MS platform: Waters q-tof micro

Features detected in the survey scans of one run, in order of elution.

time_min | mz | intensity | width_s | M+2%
5.76 | 994.715 | 3.2e3 | 2 | -
5.76 | 778.568 | 2.4e3 | 8 | -
5.76 | 841.641 | 1.7e3 | 3 | -
5.77 | 972.735 | 8.9e3 | 2 | 21
5.77 | 656.596 | 2.8e3 | 2 | -
5.77 | 754.571 | 2.7e3 | 3 | -
5.77 | 669.543 | 2.7e3 | 3 | -
5.77 | 825.670 | 2.2e3 | 2 | -
5.77 | 804.588 | 1.5e3 | 4 | -
5.77 | 829.677 | 1.5e3 | 2 | -
5.77 | 762.634 | 7.3e3 | 3 | 15
5.77 | 848.647 | 7.2e3 | 3 | -
5.77 | 824.621 | 4.9e3 | 4 | -
5.77 | 825.642 | 4.5e3 | 3 | -
5.77 | 874.694 | 4.2e3 | 2 | 30
5.77 | 907.621 | 3.6e3 | 2 | -
5.77 | 932.634 | 2.9e3 | 3 | -
5.78 | 854.606 | 8.9e3 | 2 | 17
5.78 | 757.594 | 7.3e3 | 8 | -
5.78 | 787.663 | 3.1e3 | 2 | -
5.78 | 784.609 | 2.0e3 | 4 | -
5.78 | 900.716 | 1.9e3 | 3 | 33
5.78 | 846.666 | 1.6e3 | 2 | -
5.78 | 880.623 | 4.8e3 | 2 | 30
5.78 | 365.305 | 1.9e3 | 3 | -
5.78 | 891.667 | 1.7e3 | 3 | -
5.79 | 866.658 | 7.8e3 | 3 | -
5.79 | 850.663 | 5.5e3 | 5 | -
5.79 | 728.558 | 1.8e3 | 3 | -
5.79 | 721.554 | 1.5e3 | 2 | -
5.80 | 920.645 | 2.2e3 | 2 | -
5.80 | 832.654 | 2.1e3 | 2 | -
5.80 | 734.588 | 2.6e3 | 3 | -
5.80 | 814.527 | 1.5e3 | 1 | -
5.80 | 814.143 | 9.0e3 | 2 | -
5.80 | 971.641 | 2.8e3 | 4 | -
5.80 | 905.662 | 2.8e3 | 3 | -
5.80 | 775.659 | 2.2e3 | 1 | -
5.81 | 897.631 | 1.5e3 | 4 | -
5.81 | 814.363 | 1.5e3 | 1 | -
5.81 | 947.714 | 1.5e3 | 2 | -
5.81 | 184.074 | 1.0e4 | 3 | -
5.81 | 854.662 | 2.3e3 | 2 | -
5.81 | 426.820 | 2.2e3 | 3 | -
5.81 | 629.546 | 1.8e3 | 5 | -
5.82 | 946.718 | 3.5e3 | 3 | 26
5.82 | 798.597 | 2.3e3 | 2 | -
5.82 | 791.552 | 1.6e3 | 6 | -
5.82 | 871.735 | 1.4e3 | 4 | -
5.82 | 919.620 | 1.4e3 | 3 | -
5.82 | 880.613 | 3.8e3 | 4 | 23
5.82 | 758.588 | 2.2e3 | 2 | -
5.82 | 920.631 | 1.6e3 | 4 | -
5.83 | 874.671 | 2.9e3 | 2 | -
5.83 | 855.612 | 2.4e3 | 2 | -
5.83 | 341.304 | 2.1e3 | 3 | -
5.83 | 919.635 | 1.7e3 | 3 | -
5.83 | 628.548 | 1.6e3 | 3 | -
5.83 | 828.587 | 3.6e3 | 3 | 36
5.83 | 701.250 | 1.8e3 | 2 | -
5.83 | 746.590 | 1.8e3 | 1 | -
5.83 | 640.578 | 1.6e3 | 4 | -
5.83 | 875.660 | 1.6e3 | 2 | -
5.83 | 862.682 | 1.5e3 | 3 | -
5.83 | 698.255 | 7.7e3 | 3 | 47
5.83 | 643.528 | 6.4e3 | 2 | 12
5.83 | 906.623 | 3.5e3 | 3 | -
5.83 | 804.590 | 1.9e3 | 2 | -
5.84 | 782.604 | 1.2e4 | 3 | 20
5.84 | 664.586 | 3.9e3 | 6 | -
5.84 | 874.684 | 3.1e3 | 1 | -
5.84 | 617.509 | 2.7e3 | 3 | -
5.84 | 730.566 | 1.4e3 | 2 | -
5.84 | 659.502 | 5.1e3 | 2 | -
5.84 | 861.680 | 2.9e3 | 3 | -
5.84 | 633.487 | 2.1e3 | 2 | -
5.84 | 841.718 | 1.7e3 | 1 | -
5.85 | 669.541 | 2.5e3 | 3 | -
5.85 | 721.513 | 2.4e3 | 2 | -
5.85 | 907.638 | 2.3e3 | 1 | -
5.85 | 806.596 | 1.7e3 | 2 | -
5.85 | 847.684 | 1.4e3 | 1 | -
5.85 | 876.648 | 4.9e3 | 2 | -
5.85 | 853.668 | 4.1e3 | 1 | -
5.85 | 685.506 | 1.6e3 | 2 | -
5.86 | 825.623 | 1.2e4 | 3 | -
5.86 | 602.586 | 5.0e3 | 3 | 18
5.86 | 848.654 | 3.7e3 | 5 | -
5.86 | 877.641 | 1.1e4 | 3 | -
5.86 | 865.644 | 3.5e3 | 3 | -
5.86 | 620.597 | 2.2e3 | 3 | -
5.86 | 932.633 | 1.8e3 | 3 | -
5.86 | 895.698 | 8.0e3 | 5 | -
5.87 | 890.660 | 6.0e3 | 5 | -
5.87 | 872.622 | 3.3e3 | 3 | -
5.87 | 849.654 | 2.2e3 | 2 | -
5.87 | 918.687 | 1.9e3 | 6 | -
5.87 | 734.566 | 1.5e3 | 6 | -
5.87 | 916.668 | 2.8e3 | 5 | -
5.87 | 852.697 | 2.1e3 | 2 | -
5.87 | 902.694 | 2.0e3 | 3 | -
5.89 | 762.634 | 7.1e3 | 3 | 10
5.89 | 808.649 | 4.2e3 | 2 | -
5.89 | 896.700 | 3.0e3 | 3 | -
5.89 | 389.306 | 1.7e3 | 3 | -
5.89 | 704.666 | 1.1e4 | 3 | 14
5.89 | 838.637 | 3.2e3 | 2 | -
5.89 | 659.577 | 1.7e3 | 2 | -
5.89 | 690.648 | 2.2e3 | 3 | -
5.89 | 709.511 | 1.6e3 | 6 | -
5.90 | 632.536 | 2.9e3 | 2 | -
5.90 | 577.577 | 2.3e3 | 2 | -
5.90 | 818.663 | 1.6e3 | 2 | -
5.90 | 621.484 | 1.5e3 | 1 | -
5.90 | 822.600 | 4.6e3 | 4 | -
5.91 | 831.658 | 1.9e3 | 2 | -
5.91 | 659.599 | 1.6e3 | 3 | -
5.91 | 659.491 | 1.5e3 | 1 | -
5.91 | 616.563 | 4.0e3 | 2 | -
5.91 | 576.570 | 3.9e3 | 2 | -
5.91 | 898.666 | 3.5e3 | 2 | -
5.91 | 705.662 | 2.1e3 | 2 | -
5.91 | 652.631 | 2.0e3 | 3 | -
5.91 | 794.600 | 1.9e3 | 3 | -
5.91 | 808.620 | 2.6e3 | 3 | -
5.91 | 594.585 | 2.1e3 | 2 | -
5.91 | 679.648 | 1.5e3 | 1 | -
5.91 | 844.590 | 1.5e3 | 3 | -
5.91 | 996.734 | 1.4e3 | 3 | -
5.92 | 824.618 | 1.1e4 | 3 | -
5.92 | 804.589 | 3.6e3 | 2 | -
5.92 | 659.555 | 1.5e3 | 3 | -
5.92 | 686.553 | 1.4e3 | 3 | -
5.92 | 602.587 | 6.7e3 | 3 | -
5.92 | 776.607 | 3.2e3 | 4 | -
5.92 | 870.714 | 2.0e3 | 2 | -
5.92 | 647.559 | 1.7e3 | 2 | -
5.92 | 812.537 | 1.5e3 | 4 | -
5.92 | 900.659 | 1.5e3 | 3 | -
5.92 | 921.718 | 1.4e3 | 2 | -
5.92 | 642.579 | 6.6e3 | 3 | 11
5.92 | 620.597 | 3.4e3 | 2 | -
5.92 | 869.752 | 2.4e3 | 2 | -
5.92 | 678.648 | 2.3e3 | 3 | -
5.92 | 770.598 | 1.5e3 | 1 | -
5.92 | 785.639 | 1.5e3 | 2 | -
5.93 | 669.541 | 8.3e3 | 3 | -
5.93 | 664.587 | 6.5e3 | 3 | 16
5.93 | 805.593 | 2.2e3 | 2 | -
5.93 | 692.618 | 1.8e3 | 3 | -
5.93 | 745.588 | 1.5e3 | 3 | -
5.93 | 846.672 | 1.1e4 | 2 | -
5.93 | 648.628 | 7.3e3 | 2 | 14
5.93 | 685.517 | 6.9e3 | 4 | -
5.93 | 868.736 | 5.9e3 | 2 | -
5.93 | 630.616 | 5.3e3 | 3 | 10
5.94 | 797.586 | 1.8e3 | 4 | -
5.94 | 786.601 | 1.8e3 | 2 | -
5.94 | 633.571 | 1.5e3 | 3 | -
5.94 | 806.617 | 1.4e3 | 1 | -
5.94 | 744.590 | 2.5e3 | 3 | -
5.94 | 852.680 | 1.2e4 | 3 | -
5.94 | 874.663 | 3.0e3 | 2 | -
5.94 | 804.636 | 2.4e3 | 1 | -
5.94 | 677.549 | 2.0e3 | 1 | -
5.94 | 720.577 | 1.5e3 | 4 | -
5.94 | 655.564 | 1.4e3 | 2 | -
5.95 | 826.637 | 8.1e3 | 4 | 16
5.95 | 920.711 | 4.7e3 | 4 | -
5.95 | 690.601 | 2.8e3 | 3 | -
5.95 | 805.607 | 1.6e3 | 1 | -
5.95 | 693.521 | 1.4e3 | 3 | -
5.95 | 827.695 | 6.1e3 | 3 | -
5.95 | 770.565 | 5.1e3 | 2 | 10
5.95 | 695.555 | 2.6e3 | 4 | -
5.95 | 711.528 | 2.4e3 | 2 | -
5.95 | 695.576 | 1.7e3 | 2 | -
5.96 | 657.547 | 2.5e3 | 1 | -
5.96 | 746.600 | 2.4e3 | 8 | -
5.96 | 695.547 | 2.0e3 | 2 | -
5.96 | 770.596 | 1.6e3 | 3 | -
5.96 | 906.712 | 1.4e3 | 2 | -
5.96 | 647.501 | 3.3e3 | 4 | 23
5.96 | 921.710 | 2.8e3 | 4 | -
5.96 | 673.520 | 2.2e3 | 3 | -
5.96 | 626.571 | 1.8e3 | 4 | -
5.96 | 664.578 | 1.5e3 | 2 | -
5.96 | 631.529 | 3.8e3 | 2 | -
5.96 | 744.585 | 1.9e3 | 1 | -
5.97 | 338.343 | 2.7e3 | 5 | -
5.97 | 858.678 | 1.9e3 | 5 | -
5.97 | 828.664 | 1.4e3 | 2 | -
5.98 | 622.612 | 3.0e3 | 6 | -
5.98 | 654.550 | 2.1e3 | 3 | -
5.98 | 632.567 | 2.8e3 | 2 | -
5.98 | 809.655 | 2.1e3 | 3 | -
5.98 | 819.692 | 1.5e3 | 1 | -
5.99 | 830.665 | 1.1e4 | 3 | -
5.99 | 853.660 | 1.0e4 | 3 | 23
5.99 | 822.621 | 1.0e4 | 2 | -
5.99 | 905.670 | 6.2e3 | 2 | -
5.99 | 669.526 | 3.6e3 | 2 | -
5.99 | 623.624 | 1.8e3 | 1 | -
5.99 | 856.681 | 1.1e4 | 3 | -
5.99 | 766.657 | 1.1e4 | 2 | 15
5.99 | 826.654 | 8.4e3 | 2 | -
5.99 | 878.660 | 2.1e3 | 3 | -
5.99 | 605.511 | 1.5e3 | 2 | -
5.99 | 653.548 | 4.3e3 | 2 | -
6.00 | 834.676 | 1.9e3 | 2 | -
6.00 | 809.618 | 1.9e3 | 2 | -
6.00 | 684.570 | 9.1e3 | 3 | 24
6.00 | 646.614 | 8.5e3 | 3 | -
6.00 | 882.693 | 2.7e3 | 5 | -
6.00 | 858.703 | 2.0e3 | 2 | -
6.00 | 690.645 | 1.6e3 | 2 | -
6.00 | 648.638 | 1.5e3 | 2 | -
6.00 | 843.711 | 1.4e3 | 3 | -
6.00 | 704.668 | 8.3e3 | 2 | 12
6.01 | 832.241 | 1.5e3 | 2 | -
6.01 | 869.694 | 1.4e3 | 2 | -
6.01 | 102.128 | 3.4e3 | 25 | -
6.01 | 947.744 | 2.0e3 | 2 | -
6.01 | 851.694 | 1.6e3 | 2 | -
6.01 | 808.621 | 4.1e3 | 2 | -
6.01 | 972.748 | 2.5e3 | 3 | -
6.02 | 946.727 | 4.0e3 | 5 | -
6.02 | 826.687 | 1.4e3 | 1 | -
6.02 | 944.710 | 6.4e3 | 2 | -
6.02 | 849.681 | 5.0e3 | 3 | -
6.03 | 695.558 | 4.0e3 | 3 | -
6.03 | 812.672 | 3.5e3 | 3 | -
6.03 | 841.711 | 2.9e3 | 4 | -
6.03 | 760.583 | 2.6e3 | 1 | -
6.03 | 822.672 | 2.6e3 | 2 | -
6.03 | 796.596 | 1.6e3 | 1 | -
6.03 | 775.629 | 1.9e3 | 3 | -
6.03 | 831.658 | 1.6e3 | 3 | -
6.03 | 972.740 | 1.5e3 | 6 | -
6.04 | 804.654 | 5.4e3 | 1 | -
6.04 | 711.532 | 5.0e3 | 3 | 25
6.04 | 690.609 | 3.5e3 | 3 | -
6.04 | 851.685 | 1.6e3 | 2 | -
6.06 | 878.700 | 8.5e3 | 4 | 24
6.06 | 920.707 | 3.8e3 | 4 | -
6.06 | 642.574 | 1.7e3 | 2 | -
6.06 | 841.705 | 1.7e3 | 3 | -
6.06 | 186.222 | 1.4e3 | 14 | -
6.06 | 593.598 | 3.3e3 | 2 | -
6.06 | 711.388 | 2.0e3 | 2 | -
6.06 | 826.641 | 4.5e3 | 5 | -
6.06 | 666.639 | 2.2e3 | 2 | -
6.06 | 688.620 | 2.0e3 | 2 | -
6.06 | 701.410 | 1.5e3 | 6 | -
6.07 | 919.699 | 2.7e3 | 2 | -
6.07 | 596.600 | 2.2e3 | 1 | -
6.07 | 760.583 | 2.3e3 | 1 | -
6.07 | 826.627 | 2.3e3 | 1 | -
6.08 | 874.666 | 5.2e3 | 2 | 21
6.08 | 710.385 | 3.5e3 | 7 | -
6.08 | 685.515 | 3.4e3 | 2 | 10
6.08 | 670.602 | 2.7e3 | 2 | -
6.08 | 839.650 | 2.6e3 | 2 | -
6.08 | 664.591 | 2.4e3 | 2 | -
6.08 | 890.644 | 1.6e3 | 2 | -
6.08 | 669.534 | 1.4e3 | 2 | -
6.08 | 918.697 | 4.5e3 | 2 | -
6.08 | 840.625 | 3.0e3 | 1 | -
6.08 | 891.655 | 2.5e3 | 3 | 46
6.08 | 669.542 | 2.3e3 | 3 | -
6.08 | 753.413 | 2.1e3 | 8 | -
6.08 | 618.586 | 2.1e3 | 2 | -
6.08 | 656.595 | 6.1e3 | 3 | -
6.08 | 814.711 | 2.0e3 | 3 | -
6.08 | 839.636 | 1.8e3 | 3 | -
6.08 | 693.662 | 1.4e3 | 3 | -
6.09 | 672.570 | 4.4e3 | 3 | 20
6.09 | 616.602 | 6.4e3 | 3 | -
6.09 | 711.382 | 4.4e3 | 7 | -
6.09 | 855.707 | 2.3e3 | 3 | -
6.09 | 895.695 | 1.9e3 | 3 | -
6.09 | 777.411 | 1.6e3 | 5 | -
6.09 | 848.690 | 2.2e3 | 3 | -
6.09 | 860.733 | 1.4e3 | 2 | -
6.10 | 812.700 | 1.0e4 | 2 | -
6.10 | 834.676 | 7.6e3 | 2 | -
6.10 | 634.617 | 4.5e3 | 2 | -
6.10 | 692.665 | 4.3e3 | 2 | 15
6.10 | 721.508 | 4.2e3 | 15 | -
6.10 | 849.693 | 2.1e3 | 2 | -
6.10 | 829.694 | 9.3e3 | 7 | -
6.10 | 850.667 | 3.7e3 | 4 | -
6.10 | 894.695 | 3.5e3 | 3 | -
6.10 | 657.580 | 2.6e3 | 2 | -
6.10 | 736.549 | 1.6e3 | 3 | -
6.10 | 658.595 | 1.4e3 | 3 | -
6.10 | 650.640 | 3.1e3 | 3 | -
6.10 | 856.688 | 1.7e3 | 2 | -
6.10 | 838.559 | 1.6e3 | 4 | -
6.10 | 679.566 | 1.6e3 | 3 | -
6.11 | 790.562 | 5.1e3 | 4 | -
6.11 | 798.639 | 4.5e3 | 3 | -
6.11 | 815.629 | 2.7e3 | 2 | -
6.11 | 722.508 | 2.0e3 | 3 | -
6.11 | 695.535 | 1.6e3 | 3 | -
6.11 | 687.588 | 1.6e3 | 3 | -
6.11 | 814.618 | 3.2e3 | 3 | -
6.11 | 844.658 | 2.4e3 | 2 | 48
6.11 | 800.622 | 1.6e3 | 2 | -
6.11 | 706.682 | 2.5e3 | 3 | -
6.11 | 835.663 | 2.4e3 | 1 | -
6.11 | 831.689 | 1.5e3 | 2 | -
6.11 | 761.589 | 1.4e3 | 7 | -
6.12 | 784.622 | 4.8e3 | 3 | -
6.12 | 814.636 | 4.5e3 | 2 | -
6.12 | 686.588 | 3.1e3 | 2 | -
6.12 | 834.635 | 2.2e3 | 2 | -
6.12 | 810.644 | 1.7e3 | 3 | -
6.12 | 648.627 | 6.5e3 | 4 | -
6.12 | 712.385 | 1.8e3 | 6 | -
6.13 | 750.408 | 8.7e3 | 8 | -
6.13 | 670.611 | 4.3e3 | 3 | -
6.13 | 785.639 | 1.4e3 | 1 | -
6.13 | 808.629 | 8.1e3 | 3 | 21
6.13 | 890.702 | 1.5e3 | 1 | -
6.14 | 709.382 | 8.5e3 | 8 | -
6.14 | 902.661 | 1.4e3 | 2 | -
6.14 | 751.412 | 4.1e3 | 8 | -
6.14 | 809.663 | 2.6e3 | 3 | -
6.14 | 787.684 | 2.1e3 | 3 | -
6.14 | 621.510 | 1.6e3 | 3 | -
6.14 | 878.687 | 1.8e3 | 2 | -
6.15 | 563.541 | 7.3e3 | 4 | 11
6.15 | 824.689 | 1.8e3 | 2 | -
6.15 | 578.529 | 1.7e3 | 1 | -
6.15 | 617.607 | 1.5e3 | 2 | -
6.15 | 758.607 | 1.1e4 | 5 | -
6.15 | 786.680 | 3.9e3 | 2 | -
6.15 | 722.508 | 1.8e3 | 6 | -
6.15 | 581.551 | 5.7e3 | 4 | -
6.15 | 752.408 | 5.0e3 | 8 | -
6.15 | 946.728 | 5.0e3 | 3 | 18
6.15 | 780.589 | 1.9e3 | 3 | -
6.16 | 619.512 | 9.6e3 | 2 | -
6.16 | 708.509 | 3.5e3 | 23 | -
6.16 | 657.600 | 1.4e3 | 2 | -
6.16 | 1048.775 | 1.6e3 | 2 | -
6.16 | 772.665 | 1.6e3 | 2 | -
6.16 | 774.629 | 1.5e3 | 3 | -
6.16 | 579.537 | 3.7e3 | 1 | -
6.16 | 760.596 | 3.5e3 | 2 | -
6.16 | 788.618 | 3.5e3 | 5 | -
6.16 | 673.563 | 1.6e3 | 4 | -
6.17 | 593.491 | 4.7e3 | 2 | -
6.17 | 1132.040 | 2.2e3 | 2 | -
6.17 | 878.664 | 1.9e3 | 3 | -
6.17 | 1158.061 | 1.8e3 | 3 | -
6.17 | 537.524 | 1.2e4 | 2 | -
6.17 | 555.536 | 6.7e3 | 2 | -
6.17 | 942.693 | 1.8e3 | 3 | -
6.18 | 367.322 | 4.5e3 | 3 | -
6.18 | 667.608 | 2.7e3 | 4 | -
6.18 | 878.675 | 2.5e3 | 2 | -
6.18 | 732.582 | 2.5e3 | 3 | -
6.18 | 1200.072 | 1.8e3 | 2 | -
6.18 | 776.639 | 1.5e3 | 1 | -
6.18 | 338.342 | 2.7e3 | 11 | -
6.18 | 733.596 | 1.9e3 | 1 | -
6.18 | 780.598 | 1.6e3 | 3 | -
6.18 | 607.561 | 1.5e3 | 4 | -
6.19 | 671.560 | 9.2e3 | 3 | -
6.19 | 876.650 | 4.5e3 | 3 | 27
6.19 | 831.716 | 2.6e3 | 4 | -
6.19 | 646.546 | 1.2e4 | 4 | -
6.19 | 687.533 | 6.6e3 | 4 | 17
6.19 | 631.565 | 1.8e3 | 4 | -
6.19 | 760.577 | 1.5e3 | 2 | -
6.19 | 662.521 | 8.0e3 | 4 | -
6.19 | 666.605 | 6.3e3 | 4 | -
6.19 | 840.641 | 4.0e3 | 1 | -
6.19 | 761.618 | 1.9e3 | 1 | -
6.19 | 368.325 | 1.5e3 | 3 | -
6.20 | 830.708 | 5.1e3 | 3 | -
6.20 | 928.750 | 2.8e3 | 3 | -
6.20 | 882.638 | 1.7e3 | 3 | -
6.20 | 751.404 | 1.5e3 | 1 | -
6.20 | 866.662 | 1.2e4 | 3 | 20
6.20 | 668.619 | 4.0e3 | 4 | -
6.20 | 934.650 | 2.1e3 | 3 | -
6.20 | 919.695 | 1.9e3 | 4 | -
6.20 | 780.669 | 4.0e3 | 3 | 16
6.20 | 654.615 | 2.4e3 | 3 | -
6.20 | 902.727 | 1.8e3 | 3 | -
6.20 | 669.619 | 1.5e3 | 4 | -
6.21 | 798.680 | 8.7e3 | 3 | 15
6.21 | 605.551 | 7.7e3 | 5 | -
6.21 | 632.635 | 5.3e3 | 2 | -
6.21 | 852.665 | 3.6e3 | 2 | -
6.21 | 654.620 | 2.7e3 | 1 | -
6.21 | 314.278 | 2.4e3 | 6 | -
